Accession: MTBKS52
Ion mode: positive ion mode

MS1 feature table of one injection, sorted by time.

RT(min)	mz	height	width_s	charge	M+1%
16.39	555.575	2.1e1	5	-	-
16.39	136.028	2.1e1	4	-	-
16.40	576.553	4.4e1	6	-	-
16.40	554.564	4.2e1	9	-	-
16.40	630.597	3.8e1	9	-	-
16.40	577.558	3.5e1	12	-	-
16.40	603.575	3.1e1	6	-	-
16.40	657.625	2.0e1	4	-	-
16.40	519.470	1.8e1	5	-	-
16.40	149.026	1.7e1	11	-	-
16.40	141.961	1.1e1	4	-	-
16.41	601.548	3.0e1	3	-	-
16.41	729.663	2.5e1	5	-	-
16.41	556.488	1.5e1	4	-	-
16.41	623.622	3.7e1	3	-	-
16.41	581.579	3.7e1	4	-	-
16.41	635.632	3.2e1	5	-	-
16.41	573.517	2.9e1	8	-	-
16.41	143.962	2.8e1	4	-	-
16.42	600.534	3.1e1	5	-	-
16.42	586.543	2.6e1	8	-	-
16.42	140.997	2.5e1	5	-	-
16.42	597.629	2.1e1	5	-	-
16.42	527.548	1.6e1	8	-	-
16.42	421.356	9.1e0	5	-	-
16.43	146.987	3.5e1	5	-	-
16.43	565.556	3.2e1	4	-	-
16.43	533.489	2.7e1	6	-	-
16.44	524.522	3.6e1	11	-	-
16.44	642.605	2.8e1	5	-	-
16.44	586.531	2.7e1	5	-	-
16.44	143.967	2.7e1	6	-	-
16.44	927.252	1.1e1	10	-	-
16.45	607.601	4.4e1	6	-	-
16.45	536.521	4.3e1	10	-	-
16.45	553.554	3.5e1	11	-	-
16.45	626.554	2.1e1	10	-	-
16.45	710.638	1.5e1	4	-	-
16.45	284.913	8.1e0	7	-	-
16.46	593.587	3.9e1	20	-	-
16.46	688.676	2.8e1	6	-	-
16.46	112.092	2.0e1	5	-	-
16.46	625.208	1.8e1	4	-	-
16.46	513.517	1.4e1	2	-	-
16.46	733.698	1.3e1	5	-	-
16.46	391.288	1.3e1	5	-	-
16.46	672.633	3.3e1	8	-	-
16.46	560.521	3.2e1	9	-	-
16.46	629.591	2.0e1	6	-	-
16.46	714.682	1.9e1	3	-	-
16.46	102.082	1.5e1	3	-	-
16.46	558.485	1.3e1	5	-	-
16.47	647.620	3.5e1	10	-	-
16.47	577.541	3.2e1	3	-	-
16.47	746.758	1.3e1	5	-	-
16.47	105.956	1.2e1	8	-	-
16.48	591.572	3.7e1	5	-	-
16.48	686.651	3.0e1	8	-	-
16.48	503.430	2.0e1	4	-	-
16.48	504.451	1.4e1	4	-	-
16.48	927.252	1.1e1	10	-	-
16.48	310.315	8.9e0	5	-	-
16.49	568.590	4.7e1	7	-	-
16.49	103.960	3.1e1	42	-	-
16.49	534.512	3.0e1	3	-	-
16.49	273.171	2.8e1	10	-	-
16.49	614.181	1.3e1	6	-	-
16.49	112.518	1.1e1	4	-	-
16.50	215.129	1.8e1	10	-	-
16.51	575.533	3.8e1	14	-	-
16.51	498.502	2.4e1	4	-	-
16.51	543.457	1.4e1	6	-	-
16.52	562.541	4.4e1	10	-	-
16.52	656.593	3.7e1	4	-	-
16.52	574.531	3.6e1	6	-	-
16.52	548.513	3.3e1	5	-	-
16.52	642.588	3.1e1	6	-	-
16.52	546.509	2.7e1	9	-	-
16.52	583.604	2.2e1	6	-	-
16.52	111.523	1.2e1	10	-	-
16.52	511.498	1.5e1	4	-	-
16.53	624.643	4.5e1	9	-	-
16.53	660.654	4.3e1	8	-	-
16.53	702.692	2.9e1	8	-	-
16.53	629.578	2.9e1	5	-	-
16.53	649.671	2.6e1	4	-	-
16.53	143.962	2.5e1	10	-	-
16.53	682.645	2.4e1	6	-	-
16.53	506.463	1.7e1	5	-	-
16.53	186.987	1.2e1	3	-	-
16.53	745.727	1.1e1	4	-	-
16.54	522.505	3.4e1	10	-	-
16.54	661.632	2.9e1	5	-	-
16.54	549.512	2.8e1	3	-	-
16.54	571.495	2.1e1	6	-	-
16.54	641.570	1.7e1	5	-	-
16.54	170.100	1.6e1	4	-	-
16.54	100.509	1.5e1	6	-	-
16.54	556.597	1.4e1	3	-	-
16.54	339.359	1.0e1	4	-	-
16.55	602.575	3.6e1	10	-	-
16.55	523.495	2.2e1	3	-	-
16.55	508.494	2.1e1	6	-	-
16.55	555.577	1.9e1	6	-	-
16.55	518.478	1.5e1	6	-	-
16.56	658.630	3.7e1	9	-	-
16.56	674.652	3.6e1	5	-	-
16.56	615.558	2.8e1	3	-	-
16.56	521.481	2.4e1	4	-	-
16.56	657.595	2.3e1	10	-	-
16.56	547.504	2.2e1	4	-	-
16.56	217.112	2.2e1	11	-	-
16.56	697.663	1.3e1	4	-	-
16.56	626.206	1.1e1	6	-	-
16.56	331.221	9.1e0	4	-	-
16.57	593.578	4.3e1	12	-	-
16.57	672.641	2.6e1	3	-	-
16.57	627.563	2.4e1	9	-	-
16.57	698.639	2.1e1	7	-	-
16.57	558.516	2.0e1	7	-	-
16.57	147.934	1.7e1	4	-	-
16.57	111.520	1.2e1	4	-	-
16.57	259.151	1.0e1	3	-	-
16.57	338.350	3.7e1	4	-	-
16.57	577.553	2.9e1	5	-	-
16.57	570.596	1.7e1	11	-	-
16.57	139.994	1.5e1	8	-	-
16.57	491.444	1.4e1	5	-	-
16.58	102.131	3.5e1	4	-	-
16.58	182.196	3.0e1	4	-	-
16.58	529.433	1.9e1	4	-	-
16.59	536.520	4.1e1	5	-	-
16.59	704.700	2.3e1	4	-	-
16.59	102.094	2.1e1	5	-	-
16.59	721.601	1.7e1	6	-	-
16.59	215.134	1.5e1	4	-	-
16.59	486.505	1.2e1	6	-	-
16.60	690.664	3.5e1	5	-	-
16.60	182.191	3.0e1	8	-	-
16.60	617.590	2.7e1	5	-	-
16.60	512.525	2.3e1	4	-	-
16.60	519.460	1.5e1	5	-	-
16.60	489.420	1.1e1	11	-	-
16.61	538.543	4.5e1	9	-	-
16.61	563.536	3.2e1	7	-	-
16.61	524.510	3.0e1	4	-	-
16.61	534.504	3.0e1	5	-	-
16.61	549.517	2.6e1	4	-	-
16.61	721.729	1.1e1	3	-	-
16.62	650.664	4.4e1	5	-	-
16.62	607.600	3.6e1	7	-	-
16.62	581.582	3.5e1	12	-	-
16.62	559.498	2.4e1	6	-	-
16.62	529.451	1.3e1	8	-	-
16.63	561.520	2.7e1	7	-	-
16.63	510.507	2.6e1	7	-	-
16.63	583.608	2.1e1	3	-	-
16.63	399.315	1.1e1	4	-	-
16.63	443.336	1.0e1	7	-	-
16.63	602.563	4.3e1	4	-	-
16.63	579.574	3.4e1	4	-	-
16.63	589.550	3.1e1	13	-	-
16.63	567.564	2.8e1	6	-	-
16.63	537.514	2.4e1	5	-	-
16.63	627.552	2.0e1	3	-	-
16.63	482.461	1.9e1	4	-	-
16.63	598.518	1.8e1	4	-	-
16.63	493.440	1.5e1	6	-	-
16.63	503.432	9.1e0	3	-	-
16.64	552.549	3.8e1	4	-	-
16.64	588.561	3.2e1	3	-	-
16.64	520.493	2.4e1	4	-	-
16.65	632.618	4.7e1	8	-	-
16.65	273.172	2.9e1	3	-	-
16.65	549.528	2.8e1	8	-	-
16.66	560.498	1.8e1	6	-	-
16.66	533.495	1.5e1	5	-	-
16.67	167.037	4.4e1	3	-	-
16.67	508.489	2.2e1	5	-	-
16.67	496.488	1.9e1	2	-	-
16.67	685.666	1.4e1	4	-	-
16.67	585.541	1.3e1	4	-	-
16.67	113.136	1.0e1	3	-	-
16.68	646.625	4.6e1	8	-	-
16.68	644.619	3.6e1	6	-	-
16.68	542.573	2.0e1	7	-	-
16.68	521.477	1.7e1	6	-	-
16.68	492.444	1.7e1	4	-	-
16.68	518.473	1.4e1	8	-	-
16.68	382.334	1.0e1	4	-	-
16.68	464.418	9.5e0	5	-	-
16.68	619.598	3.4e1	5	-	-
16.68	601.549	3.2e1	8	-	-
16.68	692.697	3.1e1	5	-	-
16.68	704.687	3.1e1	7	-	-
16.68	635.635	2.9e1	5	-	-
16.68	661.635	2.6e1	3	-	-
16.68	702.708	2.2e1	3	-	-
16.68	416.386	1.5e1	5	-	-
16.69	536.518	3.6e1	3	-	-
16.69	657.610	2.2e1	5	-	-
16.70	596.609	3.9e1	3	-	-
16.70	520.488	2.7e1	8	-	-
16.70	688.668	2.6e1	7	-	-
16.70	706.715	2.5e1	8	-	-
16.70	599.527	2.1e1	3	-	-
16.70	532.491	2.1e1	5	-	-
16.70	537.529	1.9e1	5	-	-
16.70	142.102	1.2e1	6	-	-
16.71	583.609	2.7e1	3	-	-
16.71	665.678	2.6e1	4	-	-
16.71	534.492	2.4e1	7	-	-
16.71	129.988	1.3e1	3	-	-
16.71	243.891	6.9e0	6	-	-
16.72	649.646	3.4e1	7	-	-
16.72	623.634	2.8e1	3	-	-
16.72	217.110	2.7e1	6	-	-
16.72	677.667	2.0e1	5	-	-
16.72	105.960	9.1e0	4	-	-
16.73	526.541	3.3e1	7	-	-
16.73	484.483	1.6e1	6	-	-
16.73	470.480	1.1e1	3	-	-
16.73	116.108	9.1e0	4	-	-
16.73	568.577	4.2e1	8	-	-
16.73	548.523	3.1e1	5	-	-
16.73	182.191	2.7e1	4	-	-
16.73	495.464	1.6e1	4	-	-
16.73	756.710	1.3e1	6	-	-
16.73	746.733	9.1e0	4	-	-
16.74	552.553	4.6e1	5	-	-
16.74	547.496	2.8e1	13	-	-
16.74	575.545	2.5e1	7	-	-
16.74	600.565	2.2e1	4	-	-
16.74	586.547	1.9e1	4	-	-
16.75	650.654	4.5e1	11	-	-
16.75	632.603	4.1e1	4	-	-
16.75	619.608	3.9e1	6	-	-
16.75	534.512	3.1e1	7	-	-
16.75	549.517	3.0e1	4	-	-
16.75	614.545	2.9e1	5	-	-
16.75	551.529	2.5e1	6	-	-
16.75	215.131	1.8e1	6	-	-
16.75	639.678	1.4e1	4	-	-
16.75	514.530	1.2e1	3	-	-
16.76	607.599	4.5e1	8	-	-
16.76	525.509	2.3e1	4	-	-
16.76	716.702	2.2e1	8	-	-
16.76	521.496	1.9e1	8	-	-
16.76	639.577	1.7e1	4	-	-
16.77	603.571	3.6e1	4	-	-
16.77	628.572	3.0e1	3	-	-
16.78	577.549	3.2e1	3	-	-
16.78	551.543	3.0e1	7	-	-
16.78	574.529	2.9e1	4	-	-
16.78	547.506	2.7e1	10	-	-
16.78	226.959	1.4e1	9	-	-
16.79	538.533	4.8e1	9	-	-
16.79	656.617	3.8e1	4	-	-
16.79	601.547	3.6e1	3	-	-
16.79	406.327	2.6e1	6	-	-
16.79	517.453	2.0e1	11	-	-
16.79	498.502	1.7e1	4	-	-
16.79	492.455	1.1e1	7	-	-
16.79	676.673	3.8e1	3	-	-
16.79	565.550	3.6e1	23	-	-
16.79	579.579	3.2e1	6	-	-
16.79	587.527	2.9e1	7	-	-
16.79	718.718	2.1e1	4	-	-
16.79	687.652	1.7e1	4	-	-
16.79	503.438	1.6e1	5	-	-
16.80	591.556	2.9e1	5	-	-
16.80	597.617	2.2e1	7	-	-
16.81	632.611	4.6e1	4	-	-
16.81	631.591	3.6e1	7	-	-
16.81	532.484	2.9e1	12	-	-
16.81	571.487	2.2e1	12	-	-
16.81	229.143	1.5e1	5	-	-
16.82	576.551	4.8e1	16	-	-
16.82	563.538	3.7e1	7	-	-
16.82	567.576	3.2e1	11	-	-
16.82	586.530	2.6e1	6	-	-
16.82	541.134	2.2e1	4	-	-
16.82	490.438	1.1e1	7	-	-
16.83	548.522	3.6e1	5	-	-
16.83	146.985	3.4e1	16	-	-
16.83	615.567	2.8e1	4	-	-
16.83	570.603	2.6e1	5	-	-
16.83	716.700	2.5e1	6	-	-
16.83	518.458	1.5e1	4	-	-
16.83	147.936	8.1e0	4	-	-
16.84	616.582	3.4e1	4	-	-
16.84	149.029	3.2e1	10	-	-
16.84	682.665	2.7e1	4	-	-
16.84	414.273	2.7e1	4	-	-
16.84	512.521	2.6e1	5	-	-
16.84	481.467	9.1e0	5	-	-
16.84	538.541	4.7e1	6	-	-
16.84	624.641	4.4e1	8	-	-
16.84	674.664	4.0e1	10	-	-
16.84	629.574	2.6e1	13	-	-
16.84	561.522	2.4e1	7	-	-
16.84	645.626	2.3e1	4	-	-
16.84	506.483	2.0e1	6	-	-
16.84	539.173	1.2e1	4	-	-
16.85	627.562	2.0e1	5	-	-
16.85	685.644	1.7e1	2	-	-
16.85	557.483	1.4e1	5	-	-
16.86	649.641	2.9e1	5	-	-
16.86	700.665	2.1e1	7	-	-
16.87	650.665	4.9e1	4	-	-
16.87	664.667	4.7e1	17	-	-
16.87	605.575	4.6e1	12	-	-
16.87	273.170	3.9e1	9	-	-
16.87	666.681	3.8e1	5	-	-
16.87	692.699	3.0e1	5	-	-
16.87	589.547	2.9e1	3	-	-
16.87	639.566	2.2e1	5	-	-
16.87	732.718	1.8e1	6	-	-
16.87	509.494	1.6e1	5	-	-
16.87	760.738	1.5e1	3	-	-
16.88	536.531	3.2e1	7	-	-
16.88	601.552	2.7e1	4	-	-
16.88	720.678	1.6e1	5	-	-
16.88	667.605	1.3e1	5	-	-
16.88	738.696	1.2e1	3	-	-
16.88	371.321	1.0e1	4	-	-
16.88	184.990	7.1e0	3	-	-
16.89	610.627	4.8e1	9	-	-
16.89	102.130	4.7e1	20	-	-
16.89	699.622	2.7e1	4	-	-
16.89	585.523	2.6e1	4	-	-
16.89	570.486	2.5e1	6	-	-
16.89	641.575	2.4e1	4	-	-
16.89	555.562	2.0e1	5	-	-
16.89	711.658	1.7e1	5	-	-
16.89	495.474	1.5e1	5	-	-
16.90	633.612	3.4e1	8	-	-
16.90	510.502	3.0e1	4	-	-
16.90	702.703	2.2e1	4	-	-
16.90	626.666	2.1e1	4	-	-
16.90	645.606	3.3e1	3	-	-
16.90	559.495	3.0e1	5	-	-
16.90	102.092	1.9e1	12	-	-
16.90	331.213	1.6e1	4	-	-
16.90	129.993	1.4e1	8	-	-
16.91	576.541	4.7e1	4	-	-
16.91	646.623	4.2e1	5	-	-
16.91	644.610	4.0e1	4	-	-
16.91	540.547	3.6e1	5	1	39
16.91	551.546	3.0e1	4	-	-
16.91	518.472	1.7e1	6	-	-
16.92	590.572	4.7e1	5	-	-
16.92	662.652	4.4e1	6	-	-
16.92	630.590	4.1e1	15	-	-
16.92	635.640	3.7e1	6	-	-
16.92	658.622	3.5e1	4	-	-
16.92	688.661	3.4e1	6	-	-
16.92	535.493	3.0e1	8	-	-
16.92	642.601	2.9e1	6	-	-
16.92	649.649	2.8e1	4	-	-
16.92	614.570	2.5e1	3	-	-
16.92	546.501	2.2e1	5	-	-
16.92	392.300	2.1e1	5	-	-
16.92	709.749	1.5e1	5	-	-
16.92	438.399	1.0e1	6	-	-
16.93	632.620	4.2e1	8	-	-
16.93	629.593	2.7e1	6	-	-
16.93	537.519	2.5e1	10	-	-
16.94	621.617	4.1e1	4	-	-
16.94	660.632	3.9e1	6	-	-
16.94	692.707	3.3e1	4	-	-
16.94	549.517	2.8e1	5	-	-
16.94	617.578	2.8e1	4	-	-
16.94	679.700	1.9e1	5	-	-
16.94	493.450	1.9e1	3	-	-
16.94	510.511	1.9e1	5	-	-
16.94	506.473	1.7e1	4	-	-
16.94	492.438	1.3e1	4	-	-
16.94	723.697	1.0e1	5	-	-
16.95	595.594	3.5e1	4	-	-
16.95	706.696	3.0e1	5	-	-
16.95	587.539	2.6e1	2	-	-
16.95	217.108	2.5e1	5	-	-
16.95	496.475	2.0e1	5	-	-
16.95	724.697	1.6e1	4	-	-
16.95	579.564	3.5e1	6	-	-
16.95	136.022	2.1e1	6	-	-
16.95	519.484	1.6e1	5	-	-
16.95	171.149	1.3e1	4	-	-
16.95	112.020	9.1e0	7	-	-
16.96	524.528	3.3e1	2	-	-
16.96	623.653	2.8e1	3	-	-
16.96	730.716	1.8e1	3	-	-
16.96	116.115	6.3e0	7	-	-
16.97	111.022	1.5e1	16	-	-
16.98	662.669	3.7e1	4	-	-
16.98	282.234	1.0e1	5	-	-
17.00	226.183	3.3e1	4	-	-
17.00	193.163	3.1e1	4	-	-
17.00	341.287	2.7e1	4	-	-
